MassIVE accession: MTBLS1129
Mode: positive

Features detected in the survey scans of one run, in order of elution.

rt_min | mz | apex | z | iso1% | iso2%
8.02 | 730.538 | 1.3e4 | - | - | -
8.02 | 184.072 | 1.1e4 | - | - | -
8.02 | 746.599 | 1.0e4 | 1 | 44 | -
8.02 | 542.357 | 7.8e3 | 1 | 24 | -
8.02 | 734.566 | 6.6e3 | - | - | -
8.02 | 445.336 | 4.5e3 | - | - | -
8.02 | 760.867 | 3.8e3 | - | - | -
8.02 | 789.621 | 5.5e3 | - | - | -
8.03 | 750.540 | 1.0e4 | - | - | -
8.03 | 422.300 | 6.4e3 | - | - | -
8.03 | 460.270 | 3.3e3 | - | - | -
8.04 | 488.357 | 3.6e4 | - | - | -
8.04 | 560.408 | 8.3e3 | - | - | -
8.04 | 774.541 | 3.8e3 | - | - | -
8.05 | 744.571 | 5.1e3 | - | - | -
8.06 | 538.422 | 9.9e3 | 1 | 29 | -
8.07 | 788.611 | 1.7e4 | - | - | -
8.07 | 731.541 | 3.7e3 | - | - | -
8.07 | 400.304 | 4.2e3 | - | - | -
8.08 | 197.172 | 2.1e4 | - | - | -
8.08 | 893.551 | 4.8e3 | 1 | 45 | -
8.08 | 564.437 | 3.8e3 | - | - | -
8.08 | 466.531 | 3.5e3 | 1 | 36 | -
8.09 | 794.597 | 7.2e3 | - | - | -
8.09 | 395.219 | 2.8e4 | 1 | 19 | 36
8.09 | 540.534 | 1.5e4 | 1 | 33 | -
8.09 | 728.558 | 3.7e3 | - | - | -
8.10 | 867.541 | 1.4e4 | 1 | 39 | 8
8.10 | 199.188 | 7.3e3 | - | - | -
8.10 | 796.518 | 6.0e3 | 1 | 38 | -
8.11 | 236.070 | 4.8e3 | - | - | -
8.11 | 893.560 | 4.6e3 | - | - | -
8.12 | 217.104 | 5.4e3 | - | - | -
8.12 | 546.390 | 3.4e3 | - | - | -
8.13 | 774.539 | 4.6e3 | - | - | -
8.14 | 741.531 | 1.3e4 | - | - | -
8.14 | 824.552 | 6.8e3 | - | - | -
8.14 | 850.552 | 4.3e4 | 1 | 34 | 9
8.14 | 854.562 | 2.0e4 | 1 | 40 | 20
8.14 | 798.538 | 1.9e4 | 1 | 27 | -
8.14 | 666.477 | 1.6e4 | 1 | 32 | 8
8.14 | 339.182 | 1.2e4 | 1 | 19 | 33
8.14 | 808.873 | 6.7e3 | - | - | -
8.14 | 713.443 | 5.8e3 | - | - | -
8.14 | 783.071 | 5.5e3 | - | - | -
8.14 | 792.582 | 5.4e3 | - | - | -
8.14 | 339.287 | 5.0e3 | - | - | -
8.14 | 818.595 | 4.9e3 | 1 | 36 | -
8.14 | 802.519 | 4.2e3 | 1 | 35 | -
8.14 | 495.245 | 4.0e3 | 1 | 21 | -
8.14 | 858.595 | 3.9e3 | - | - | -
8.14 | 820.517 | 3.7e3 | 1 | 40 | -
8.14 | 791.541 | 3.4e3 | - | - | -
8.15 | 782.851 | 4.7e4 | 1 | 8 | -
8.15 | 754.532 | 4.6e4 | 1 | 28 | -
8.15 | 449.286 | 4.2e4 | 1 | 21 | 4
8.15 | 537.338 | 3.8e4 | 1 | 25 | 5
8.15 | 581.365 | 3.2e4 | 1 | 26 | 4
8.15 | 725.830 | 2.9e4 | 1 | 6 | -
8.15 | 766.566 | 2.4e4 | 1 | 40 | -
8.15 | 380.208 | 1.9e4 | 1 | 20 | 36
8.15 | 265.253 | 1.6e4 | 1 | 19 | -
8.15 | 751.563 | 1.6e4 | - | - | -
8.15 | 413.266 | 1.6e4 | 1 | 25 | -
8.15 | 794.593 | 1.6e4 | 1 | 36 | 84
8.15 | 666.483 | 1.5e4 | 1 | 33 | 8
8.15 | 361.233 | 1.4e4 | - | - | -
8.15 | 835.662 | 1.4e4 | 1 | 45 | 22
8.15 | 816.584 | 1.2e4 | 1 | 36 | -
8.15 | 876.567 | 1.1e4 | 1 | 41 | 29
8.15 | 742.534 | 1.1e4 | 1 | 26 | -
8.15 | 793.547 | 9.3e3 | - | - | -
8.15 | 848.543 | 9.0e3 | 1 | 31 | -
8.15 | 728.523 | 8.9e3 | - | - | -
8.15 | 790.549 | 8.2e3 | - | - | -
8.15 | 772.521 | 8.1e3 | 1 | 38 | -
8.15 | 770.500 | 7.3e3 | 1 | 42 | -
8.15 | 748.525 | 7.3e3 | 1 | 65 | -
8.15 | 437.195 | 6.5e3 | 1 | 27 | -
8.15 | 217.107 | 5.1e3 | - | - | -
8.15 | 327.225 | 4.7e3 | - | - | -
8.15 | 599.502 | 3.6e3 | 1 | 37 | -
8.15 | 822.528 | 3.5e3 | - | - | -
8.15 | 625.390 | 2.1e4 | 1 | 29 | 7
8.15 | 701.558 | 1.5e4 | 1 | 49 | -
8.15 | 301.075 | 7.9e3 | 1 | 18 | -
8.15 | 670.420 | 3.8e3 | 1 | 26 | -
8.17 | 305.157 | 3.5e3 | - | - | -
8.17 | 158.153 | 3.3e3 | - | - | -
8.18 | 445.329 | 3.9e3 | - | - | -
8.19 | 407.328 | 4.5e3 | - | - | -
8.19 | 217.104 | 6.1e3 | - | - | -
8.19 | 681.576 | 5.1e3 | 1 | 54 | -
8.20 | 236.073 | 5.0e3 | 1 | 16 | -
8.21 | 147.930 | 5.8e3 | - | - | -
8.21 | 747.605 | 3.7e3 | - | - | -
8.21 | 383.203 | 8.5e3 | - | - | -
8.21 | 651.565 | 6.6e3 | 1 | 37 | -
8.22 | 310.309 | 2.6e4 | 1 | 18 | -
8.22 | 744.593 | 4.0e3 | - | - | -
8.23 | 473.300 | 3.2e4 | 1 | 23 | 3
8.23 | 284.295 | 3.2e4 | 1 | 18 | -
8.23 | 451.316 | 1.9e4 | 1 | 22 | -
8.23 | 194.153 | 1.6e4 | 1 | 14 | -
8.23 | 421.232 | 3.3e3 | - | - | -
8.24 | 719.627 | 1.2e4 | 1 | 41 | 16
8.24 | 893.555 | 3.5e3 | - | - | -
8.25 | 229.139 | 6.4e3 | - | - | -
8.26 | 354.284 | 7.2e3 | - | - | -
8.28 | 229.142 | 7.3e3 | - | - | -
8.28 | 494.564 | 1.0e4 | 1 | 34 | -
8.29 | 336.324 | 5.1e3 | - | - | -
8.31 | 217.104 | 7.8e3 | - | - | -
8.31 | 568.428 | 6.5e3 | 1 | 39 | -
8.31 | 516.388 | 4.9e3 | - | - | -
8.31 | 428.335 | 8.4e3 | - | - | -
8.32 | 472.362 | 7.3e3 | - | - | -
8.33 | 640.586 | 6.8e3 | 1 | 38 | -
8.34 | 610.577 | 4.5e3 | 1 | 39 | -
8.34 | 384.309 | 3.5e3 | - | - | -
8.35 | 812.610 | 4.4e3 | - | - | -
8.35 | 163.098 | 3.4e3 | - | - | -
8.35 | 229.142 | 6.9e3 | - | - | -
8.35 | 149.081 | 5.2e3 | - | - | -
8.37 | 217.104 | 8.1e3 | - | - | -
8.37 | 341.303 | 7.1e3 | 1 | 22 | -
8.38 | 312.090 | 4.0e3 | - | - | -
8.39 | 633.149 | 7.2e3 | 1 | 57 | 40
8.39 | 371.098 | 3.2e3 | 1 | 38 | -
8.39 | 248.055 | 4.1e3 | - | - | -
8.42 | 280.098 | 3.8e3 | - | - | -
8.42 | 445.336 | 3.8e3 | - | - | -
8.43 | 820.611 | 4.8e3 | 1 | 41 | -
8.44 | 406.269 | 5.8e3 | - | - | -
8.45 | 776.584 | 8.6e3 | 1 | 38 | -
8.45 | 280.095 | 3.7e3 | - | - | -
8.46 | 357.137 | 7.2e3 | - | - | -
8.46 | 685.433 | 8.6e3 | - | - | -
8.46 | 737.517 | 6.6e3 | 1 | 40 | -
8.47 | 732.559 | 2.1e4 | 1 | 35 | -
8.47 | 229.139 | 7.6e3 | - | - | -
8.47 | 261.130 | 7.6e3 | - | - | -
8.47 | 708.505 | 2.3e4 | 1 | 41 | 9
8.47 | 567.379 | 1.6e4 | 1 | 22 | -
8.48 | 663.453 | 2.0e4 | - | - | -
8.48 | 415.335 | 3.3e3 | - | - | -
8.48 | 688.533 | 2.6e4 | 1 | 37 | 8
8.49 | 522.596 | 1.3e4 | 1 | 34 | 7
8.49 | 693.489 | 1.2e4 | 1 | 32 | -
8.49 | 593.396 | 6.1e3 | 1 | 32 | -
8.49 | 686.437 | 3.5e3 | - | - | -
8.50 | 406.263 | 5.8e3 | - | - | -
8.50 | 644.507 | 3.1e4 | 1 | 32 | 6
8.50 | 649.463 | 2.1e4 | 1 | 34 | 6
8.51 | 312.329 | 7.7e3 | - | - | -
8.51 | 280.097 | 7.0e3 | - | - | -
8.51 | 366.376 | 5.3e3 | - | - | -
8.51 | 132.055 | 4.5e3 | - | - | -
8.51 | 229.142 | 8.1e3 | - | - | -
8.51 | 236.073 | 5.6e3 | - | - | -
8.52 | 561.412 | 4.1e4 | 1 | 28 | 5
8.52 | 605.436 | 3.5e4 | 1 | 29 | -
8.52 | 600.482 | 3.1e4 | 1 | 32 | 7
8.52 | 556.457 | 2.4e4 | 1 | 29 | 6
8.52 | 427.304 | 6.8e3 | - | - | -
8.52 | 628.514 | 5.4e3 | 1 | 39 | -
8.52 | 471.332 | 4.6e3 | - | - | -
8.52 | 517.386 | 3.2e4 | 1 | 26 | 4
8.52 | 540.462 | 1.0e4 | 1 | 32 | -
8.52 | 584.487 | 9.0e3 | 1 | 36 | -
8.52 | 512.427 | 7.6e3 | 1 | 31 | 8
8.53 | 473.361 | 1.2e4 | 1 | 30 | -
8.53 | 512.432 | 7.7e3 | 1 | 30 | 8
8.54 | 217.104 | 7.6e3 | - | - | -
8.54 | 247.167 | 5.1e3 | - | - | -
8.56 | 229.139 | 8.2e3 | - | - | -
8.56 | 638.603 | 3.5e3 | 1 | 43 | -
8.59 | 413.471 | 2.7e4 | 1 | 4 | -
8.59 | 149.023 | 1.4e4 | - | - | -
8.59 | 429.239 | 8.0e3 | 1 | 24 | 12
8.59 | 121.028 | 4.0e3 | - | - | -
8.59 | 167.032 | 3.8e3 | - | - | -
8.60 | 217.107 | 8.1e3 | - | - | -
8.64 | 220.026 | 5.8e3 | - | - | -
8.64 | 248.055 | 4.4e3 | - | - | -
8.65 | 830.565 | 2.7e4 | 1 | 40 | -
8.65 | 425.214 | 6.5e3 | - | - | -
8.65 | 220.023 | 5.8e3 | 1 | 16 | 11
8.66 | 768.585 | 4.2e3 | 1 | 38 | -
8.66 | 383.203 | 4.1e3 | - | - | -
8.66 | 403.238 | 4.9e3 | 1 | 26 | -
8.67 | 234.040 | 2.1e4 | - | - | -
8.67 | 459.300 | 1.1e4 | 1 | 28 | 7
8.67 | 481.284 | 4.9e3 | 1 | 29 | -
8.67 | 504.359 | 4.7e3 | 1 | 32 | -
8.74 | 550.628 | 7.6e3 | 1 | 37 | -
8.76 | 321.313 | 5.0e3 | - | - | -
8.81 | 220.026 | 5.4e3 | - | - | -
8.82 | 664.466 | 4.0e3 | - | - | -
8.84 | 312.325 | 1.4e4 | 1 | 20 | -
8.87 | 441.297 | 9.4e3 | 1 | 29 | -
8.87 | 664.456 | 3.5e3 | - | - | -
8.88 | 419.315 | 5.3e3 | - | - | -
8.91 | 217.104 | 8.8e3 | - | - | -
8.91 | 229.142 | 6.9e3 | - | - | -
8.92 | 520.509 | 5.0e3 | - | - | -
8.95 | 217.107 | 8.4e3 | - | - | -
9.00 | 383.203 | 3.5e3 | - | - | -
9.00 | 284.297 | 1.4e4 | - | - | -
9.00 | 332.335 | 1.4e4 | - | - | -
9.00 | 141.000 | 5.8e3 | - | - | -
9.00 | 316.932 | 5.6e3 | - | - | -
9.00 | 132.055 | 4.2e3 | - | - | -
9.02 | 229.139 | 6.8e3 | - | - | -
9.02 | 166.106 | 6.7e3 | - | - | -
9.02 | 199.188 | 4.4e3 | - | - | -
9.03 | 236.073 | 3.2e3 | - | - | -
9.06 | 217.104 | 8.9e3 | - | - | -
9.06 | 166.104 | 6.4e3 | - | - | -
9.11 | 149.931 | 1.6e4 | - | - | -
9.14 | 147.931 | 1.6e4 | - | - | -
9.15 | 732.551 | 4.5e3 | 1 | 40 | -
9.16 | 270.275 | 3.8e3 | - | - | -
9.17 | 217.104 | 8.1e3 | - | - | -
9.20 | 270.279 | 3.8e3 | - | - | -
9.21 | 758.567 | 1.1e4 | - | - | -
9.21 | 780.548 | 6.1e3 | - | - | -
9.23 | 759.570 | 4.2e3 | - | - | -
9.24 | 229.142 | 6.9e3 | - | - | -
9.29 | 229.142 | 6.4e3 | - | - | -
9.31 | 217.104 | 9.0e3 | - | - | -
9.34 | 217.107 | 8.2e3 | - | - | -
9.35 | 236.073 | 3.3e3 | - | - | -
9.40 | 229.139 | 6.8e3 | - | - | -
9.46 | 429.371 | 3.6e3 | 1 | 32 | -
9.50 | 304.303 | 3.5e4 | - | - | -
9.50 | 312.329 | 8.8e3 | - | - | -
9.50 | 167.995 | 5.2e3 | - | - | -
9.52 | 760.581 | 9.3e3 | - | - | -
9.52 | 808.580 | 5.5e3 | - | - | -
9.52 | 217.107 | 1.1e4 | - | - | -
9.52 | 229.142 | 8.0e3 | - | - | -
9.55 | 569.368 | 3.5e3 | - | - | -
9.57 | 236.073 | 3.6e3 | - | - | -
9.61 | 166.106 | 6.7e3 | - | - | -
9.69 | 229.142 | 7.2e3 | - | - | -
9.70 | 236.073 | 3.7e3 | - | - | -
9.71 | 236.070 | 4.0e3 | - | - | -
9.76 | 236.070 | 4.2e3 | - | - | -
9.77 | 220.026 | 5.2e3 | - | - | -
9.79 | 236.073 | 4.4e3 | - | - | -
9.80 | 808.580 | 5.4e3 | - | - | -
9.88 | 229.139 | 8.0e3 | - | - | -
9.89 | 416.363 | 7.5e3 | 1 | 31 | 6
9.89 | 236.073 | 4.4e3 | - | - | -
9.92 | 738.546 | 4.9e3 | 1 | 42 | 13
10.00 | 332.335 | 1.5e4 | - | - | -
10.00 | 312.331 | 1.1e4 | - | - | -
10.00 | 310.313 | 8.0e3 | - | - | -
10.00 | 280.098 | 7.7e3 | - | - | -
10.00 | 316.934 | 6.2e3 | - | - | -
10.00 | 167.995 | 5.5e3 | - | - | -
10.01 | 760.583 | 5.8e3 | - | - | -
10.01 | 149.081 | 5.7e3 | - | - | -
10.01 | 236.073 | 5.4e3 | - | - | -
10.01 | 148.087 | 4.8e3 | - | - | -
10.01 | 229.142 | 9.4e3 | - | - | -
10.01 | 532.384 | 7.9e3 | - | - | -
10.01 | 220.023 | 6.0e3 | - | - | -
10.01 | 136.021 | 4.6e3 | - | - | -
10.03 | 217.104 | 1.2e4 | - | - | -
10.04 | 123.091 | 1.2e4 | - | - | -
10.05 | 109.076 | 5.7e3 | - | - | -
10.06 | 199.188 | 3.4e3 | - | - | -
10.06 | 163.098 | 3.4e3 | - | - | -
10.07 | 137.107 | 3.9e3 | - | - | -
10.09 | 236.070 | 4.6e3 | - | - | -
10.15 | 558.483 | 2.0e4 | 1 | 35 | -
10.15 | 518.492 | 1.2e4 | 1 | 33 | 8
10.17 | 492.474 | 4.9e3 | 1 | 33 | 9
10.18 | 236.073 | 4.7e3 | 1 | 14 | -
10.21 | 429.372 | 4.3e4 | - | - | -
10.21 | 808.574 | 3.7e3 | - | - | -
10.22 | 430.378 | 2.7e4 | 1 | 22 | 3
10.23 | 229.139 | 8.3e3 | - | - | -
10.23 | 220.023 | 5.5e3 | - | - | -
10.23 | 236.070 | 4.3e3 | - | - | -
10.25 | 125.084 | 2.1e4 | - | - | -
10.43 | 229.139 | 7.8e3 | - | - | -
10.46 | 220.023 | 5.3e3 | - | - | -
10.47 | 194.154 | 9.9e3 | - | - | -
10.49 | 167.154 | 3.5e3 | - | - | -
10.50 | 284.298 | 1.6e4 | - | - | -
10.50 | 370.357 | 1.1e4 | - | - | -
10.50 | 312.329 | 7.6e3 | - | - | -
10.50 | 141.000 | 7.3e3 | - | - | -
10.50 | 393.213 | 6.4e3 | - | - | -
10.50 | 316.932 | 6.1e3 | - | - | -
10.50 | 167.996 | 4.1e3 | - | - | -
10.51 | 138.102 | 7.9e3 | - | - | -
10.51 | 150.102 | 6.3e3 | - | - | -
10.51 | 274.273 | 4.1e3 | 1 | 19 | -
10.51 | 111.091 | 1.4e4 | - | - | -
10.53 | 97.076 | 6.8e3 | 1 | 15 | -
10.53 | 663.495 | 5.3e3 | - | - | -
10.55 | 236.070 | 7.3e3 | - | - | -
10.56 | 102.128 | 4.2e4 | 1 | 6 | -
10.57 | 437.192 | 7.4e3 | - | - | -
10.57 | 185.114 | 7.3e3 | - | - | -
10.57 | 338.340 | 4.2e3 | - | - | -
10.58 | 326.875 | 7.4e3 | - | - | -
10.58 | 147.103 | 4.4e4 | - | - | -
10.58 | 625.389 | 4.2e4 | 1 | 29 | -
10.58 | 118.122 | 3.4e4 | - | - | -
10.58 | 106.059 | 2.6e4 | - | - | -
10.58 | 669.414 | 2.3e4 | 1 | 31 | -
10.58 | 361.235 | 1.9e4 | - | - | -
10.58 | 217.107 | 1.4e4 | - | - | -
10.58 | 121.966 | 1.4e4 | - | - | -
10.58 | 359.240 | 1.3e4 | - | - | -
10.58 | 229.142 | 1.0e4 | - | - | -
10.58 | 149.931 | 1.0e4 | - | - | -
10.58 | 301.075 | 6.8e3 | - | - | -
10.58 | 254.138 | 5.0e3 | - | - | -
10.58 | 100.112 | 4.6e3 | - | - | -
10.58 | 316.929 | 3.4e3 | - | - | -
10.59 | 158.963 | 2.7e4 | - | - | -
10.59 | 165.112 | 2.4e4 | - | - | -
10.59 | 576.410 | 1.1e4 | - | - | -
10.59 | 148.087 | 1.1e4 | - | - | -
10.59 | 713.446 | 9.4e3 | 1 | 33 | -
10.59 | 532.387 | 9.3e3 | - | - | -
10.59 | 189.113 | 8.0e3 | - | - | -
10.59 | 191.128 | 5.4e3 | - | - | -
10.59 | 177.113 | 4.2e3 | - | - | -
10.59 | 190.107 | 4.1e3 | - | - | -
10.59 | 261.130 | 4.1e4 | - | - | -
10.59 | 305.156 | 4.0e4 | 1 | 10 | -
10.59 | 902.578 | 2.1e4 | - | - | -
10.59 | 802.538 | 1.7e4 | - | - | -
10.59 | 524.272 | 1.4e4 | - | - | -
10.59 | 620.435 | 9.9e3 | - | - | -
10.59 | 163.096 | 9.3e3 | - | - | -
10.59 | 110.071 | 8.2e3 | - | - | -
10.59 | 213.112 | 5.4e3 | - | - | -
10.60 | 828.550 | 4.5e4 | - | - | -
10.60 | 816.583 | 3.6e4 | 1 | 35 | -
10.60 | 860.610 | 3.0e4 | - | - | -
10.60 | 791.549 | 2.2e4 | - | - | -
10.60 | 858.591 | 2.0e4 | - | - | -
10.60 | 393.209 | 1.9e4 | - | - | -
10.60 | 723.495 | 1.8e4 | - | - | -
10.60 | 818.593 | 1.6e4 | - | - | -
10.60 | 764.546 | 1.6e4 | 1 | 34 | -
10.60 | 432.166 | 1.5e4 | - | - | -
10.60 | 309.087 | 1.3e4 | - | - | -
10.60 | 749.511 | 1.3e4 | - | - | -
10.60 | 856.570 | 1.0e4 | - | - | -
10.60 | 721.471 | 7.7e3 | - | - | -
10.60 | 268.060 | 7.4e3 | - | - | -
10.60 | 862.625 | 5.4e3 | - | - | -
10.60 | 722.507 | 5.2e3 | - | - | -
10.60 | 866.512 | 3.7e3 | - | - | -
10.60 | 438.241 | 3.5e3 | - | - | -
10.60 | 344.873 | 4.0e4 | - | - | -
10.60 | 786.884 | 3.4e4 | - | - | -
10.60 | 474.832 | 2.6e4 | - | - | -
10.60 | 198.940 | 2.6e4 | - | - | -
10.60 | 742.567 | 2.3e4 | - | - | -
10.60 | 494.809 | 2.3e4 | - | - | -
10.60 | 844.532 | 2.0e4 | - | - | -
10.60 | 257.939 | 1.2e4 | - | - | -
10.60 | 728.523 | 1.2e4 | - | - | -
10.60 | 240.965 | 1.1e4 | - | - | -
10.60 | 216.950 | 8.6e3 | - | - | -
10.60 | 476.315 | 7.3e3 | - | - | -
10.61 | 403.755 | 4.5e4 | 2 | 51 | -
10.61 | 411.768 | 4.4e4 | 2 | 42 | -
10.61 | 371.266 | 4.1e4 | 2 | 52 | -
10.61 | 838.627 | 4.1e4 | 1 | 39 | -
10.61 | 386.761 | 4.0e4 | 2 | 40 | -
10.61 | 776.555 | 3.9e4 | 1 | 32 | 91
10.61 | 424.776 | 3.8e4 | 2 | 51 | -
10.61 | 184.072 | 3.6e4 | - | - | -
10.61 | 718.576 | 3.5e4 | 1 | 36 | 53
10.61 | 232.927 | 3.3e4 | - | - | -
10.61 | 717.586 | 3.2e4 | - | - | -
10.61 | 815.692 | 3.0e4 | 1 | 24 | -
10.61 | 745.594 | 2.5e4 | - | - | -
10.61 | 372.270 | 2.3e4 | - | - | -
10.61 | 426.317 | 2.2e4 | 2 | 42 | -
10.61 | 502.293 | 2.2e4 | 1 | 30 | -
10.61 | 410.761 | 2.2e4 | - | - | -
10.61 | 319.194 | 2.1e4 | - | - | -
10.61 | 385.754 | 2.0e4 | 2 | 49 | -
10.61 | 464.747 | 1.9e4 | 2 | 47 | -
10.61 | 702.539 | 1.8e4 | - | - | -
10.61 | 577.518 | 1.8e4 | 1 | 41 | -
10.61 | 381.741 | 1.7e4 | 2 | 44 | -
10.61 | 343.195 | 1.7e4 | - | - | -
